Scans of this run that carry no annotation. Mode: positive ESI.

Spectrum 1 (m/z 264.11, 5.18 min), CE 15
strong (>30%): 70.049 72.057 84.056 114.067 122.072 132.079 138.067 146.084 155.091 210.086 228.093
medium (5-30%): 97.043 127.054 134.073 138.092 144.056 169.006 169.060 175.004 204.018 220.021 248.144

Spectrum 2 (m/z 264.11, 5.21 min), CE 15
strong (>30%): 82.042 83.074 86.075 103.051 107.071 109.064 110.135 114.067 118.910 132.074 132.973 133.079 144.073 156.076 185.104 190.087 210.086 211.089 219.879 227.115 246.104 247.118

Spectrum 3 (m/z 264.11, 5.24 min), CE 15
strong (>30%): 84.057 85.041 132.079 139.052 152.082 174.088 210.086 228.096 246.107
medium (5-30%): 83.023 85.044 91.068 99.059 99.078 110.072 114.067 144.080 145.086 151.068 169.919 177.076 185.104

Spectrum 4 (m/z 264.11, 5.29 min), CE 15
strong (>30%): 72.945 81.071 84.059 85.040 110.074 128.081 128.884 132.076 132.081 138.067 138.090 145.085 165.997 167.093 181.109 205.021 210.088 212.912 215.106 228.918 229.100 246.102

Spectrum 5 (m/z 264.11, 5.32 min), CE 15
strong (>30%): 110.073 126.068 132.078 174.090 181.831 246.103
medium (5-30%): 68.062 80.062 114.068 128.061 129.122 132.090 140.080 144.080 152.916 168.080 169.974 171.106 185.101 228.091 229.100 254.019

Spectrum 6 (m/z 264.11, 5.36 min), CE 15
strong (>30%): 69.058 82.041 85.041 87.045 110.079 114.079 132.058 132.078 132.088 134.117 134.987 137.084 152.084 168.078 174.087 186.977 207.082 216.127 228.094 229.101 230.102 246.106

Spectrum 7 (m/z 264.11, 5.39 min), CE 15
strong (>30%): 122.072 174.087 210.085 235.051 246.104
medium (5-30%): 53.050 58.041 96.059 114.066 114.069 116.998 132.077 133.077 134.083 138.067 146.091 200.859 210.090 224.026 229.079 235.021 245.117

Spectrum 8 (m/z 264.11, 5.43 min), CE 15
strong (>30%): 68.062 83.023 114.068 115.051 120.059 122.097 132.074 134.072 144.078 156.076 174.085 174.985 178.947 198.933 203.092 209.144 210.085 228.095 246.107 248.216 254.022
medium (5-30%): 161.083

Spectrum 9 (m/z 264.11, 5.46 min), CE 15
strong (>30%): 69.055 72.055 96.055 98.989 114.067 132.058 132.078 138.068 138.091 144.077 150.067 150.980 156.078 180.968 185.103 207.086 228.100 246.104 264.114
medium (5-30%): 87.046 161.124 209.099

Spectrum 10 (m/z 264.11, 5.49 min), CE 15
strong (>30%): 72.057 110.072 132.077 162.979 164.082 169.977 174.088 210.088 228.091 236.007 246.105
medium (5-30%): 84.056 100.085 119.063 144.074 148.085 161.117 182.094 185.086 200.095 231.986 247.062

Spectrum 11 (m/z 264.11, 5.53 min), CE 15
strong (>30%): 72.057 86.072 123.067 132.044 132.079 144.077 174.070 180.109 192.072 207.026 228.097 246.103
medium (5-30%): 91.072 126.071 147.063 161.933 183.922 206.022 207.084 210.081 227.083 250.074

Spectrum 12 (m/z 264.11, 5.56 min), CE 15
strong (>30%): 69.045 72.952 96.058 108.059 114.066 114.069 120.058 126.103 128.085 170.926 174.089 174.983 181.112 185.101 193.127 201.124 203.092 210.089 215.013 215.090 228.092 231.191

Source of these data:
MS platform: Waters SYNAPT G2-S
